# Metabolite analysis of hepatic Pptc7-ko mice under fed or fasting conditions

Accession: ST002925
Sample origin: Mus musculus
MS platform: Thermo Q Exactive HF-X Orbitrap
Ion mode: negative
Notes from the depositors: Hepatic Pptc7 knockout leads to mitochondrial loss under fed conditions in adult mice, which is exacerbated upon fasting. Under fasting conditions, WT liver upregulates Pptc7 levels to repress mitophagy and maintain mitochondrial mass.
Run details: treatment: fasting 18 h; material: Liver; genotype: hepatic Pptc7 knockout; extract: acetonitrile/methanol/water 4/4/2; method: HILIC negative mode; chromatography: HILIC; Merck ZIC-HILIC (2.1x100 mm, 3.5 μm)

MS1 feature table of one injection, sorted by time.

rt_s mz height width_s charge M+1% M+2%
430 91.0291 1.2e6 8 - - -
431 292.8912 4.5e6 5 - - -
431 233.9238 2.8e6 6 1 12 8
431 135.0303 2.2e6 5 - - -
431 312.8981 6.5e5 6 - - -
431 310.9018 4.3e6 6 - - -
431 235.9532 3.0e6 8 - - -
431 292.9456 2.3e6 7 - - -
431 352.0507 2.2e6 5 - - -
431 330.0689 1.8e6 5 1 12 -
431 234.9211 1.8e6 8 - - -
431 370.8683 1.4e6 5 1 30 18
431 431.0792 1.1e6 5 1 17 -
431 557.1359 9.1e5 3 1 22 -
431 293.8908 8.6e5 6 - - -
431 311.9013 8.1e5 5 - - -
431 313.9306 7.7e5 7 - - -
431 900.5902 6.5e5 8 - - -
431 268.0706 6.1e5 5 - - -
433 314.9276 2.9e6 7 - - -
433 254.9606 1.8e6 10 - - -
433 84.9501 1.6e6 6 - - -
433 374.8941 1.2e6 7 1 20 15
433 434.8609 1.0e6 6 - - -
433 254.9062 7.3e5 8 - - -
434 127.0009 1.2e6 4 - - -
435 91.0291 1.3e6 6 - - -
435 336.9094 8.1e5 8 1 19 -
435 116.9334 1.2e6 2 - - -
435 244.8968 1.0e6 8 - - -
435 226.0691 8.3e5 20 - - -
435 396.9303 7.5e5 9 1 17 -
435 147.0790 7.2e5 9 - - -
435 414.8868 6.7e5 7 1 24 -
435 276.9426 6.6e5 8 - - -
435 225.9940 6.6e5 9 - - -
436 124.0006 2.7e6 128 1 5 -
437 271.9402 1.1e6 12 - - -
437 167.9309 1.1e6 13 - - -
438 223.0194 5.8e6 27 - - -
438 114.9352 2.7e6 10 - - -
438 85.0033 2.2e6 19 - - -
438 305.0227 2.0e6 13 1 10 -
438 140.9850 8.1e5 9 - - -
438 127.0002 1.5e6 9 - - -
438 116.9334 1.2e6 25 - - -
438 102.0186 1.1e6 33 - - -
439 141.0462 7.2e5 14 - - -
439 387.0258 6.6e5 9 - - -
440 890.5914 2.4e6 3 1 62 -
441 892.6066 4.5e6 3 1 52 20
441 238.9477 6.8e5 9 - - -
441 317.9763 1.5e6 21 - - -
441 794.5705 6.8e5 3 1 50 -
441 327.2327 6.3e5 20 - - -
442 790.5390 3.1e6 3 1 51 20
442 218.9577 2.2e6 16 - - -
442 946.5791 1.4e6 3 1 61 28
442 236.9707 1.3e6 10 - - -
442 184.0094 1.1e6 24 1 14 -
442 867.5487 1.0e6 3 1 53 24
442 847.5599 1.0e6 3 1 40 20
442 862.5602 8.5e5 3 1 50 -
442 234.9753 3.7e6 10 - - -
442 766.5391 2.7e6 3 1 48 -
442 838.5601 1.5e6 3 1 45 -
442 922.5792 1.1e6 3 1 51 -
442 823.5609 9.1e5 3 1 39 -
442 374.2445 8.4e5 23 1 29 -
442 174.0011 6.5e5 7 - - -
444 281.2482 3.7e6 12 1 18 -
444 209.9683 2.9e6 3 - - -
444 768.5538 1.1e6 3 1 53 -
444 236.9769 8.6e5 16 - - -
444 228.0088 6.4e5 14 - - -
444 229.0437 5.5e6 7 1 6 -
444 79.9563 1.9e6 6 - - -
444 106.9798 1.0e6 6 - - -
444 770.5700 9.7e5 3 1 49 -
445 814.5605 3.8e6 4 1 47 -
445 102.0186 2.0e6 7 - - -
445 125.9898 7.7e5 6 - - -
446 190.0349 1.6e6 10 - - -
446 74.0236 1.4e6 8 - - -
446 819.5498 1.4e6 3 1 58 27
446 318.0827 1.4e6 8 1 15 -
446 799.5606 1.3e6 3 1 53 25
446 188.0920 7.0e5 8 - - -
446 898.5792 2.0e6 3 1 47 26
446 137.9856 8.5e5 8 - - -
446 802.5591 6.6e5 3 1 53 -
446 335.1093 6.0e5 7 - - -
447 790.5605 1.6e6 3 1 39 -
447 788.5449 6.1e5 2 1 45 -
448 124.0006 2.1e6 13 - - -
448 127.0002 1.6e6 18 - - -
448 102.0186 1.5e6 31 - - -
448 792.5749 9.3e5 3 1 41 -
449 253.2169 2.1e6 9 1 14 -
449 226.0118 1.9e6 15 - - -
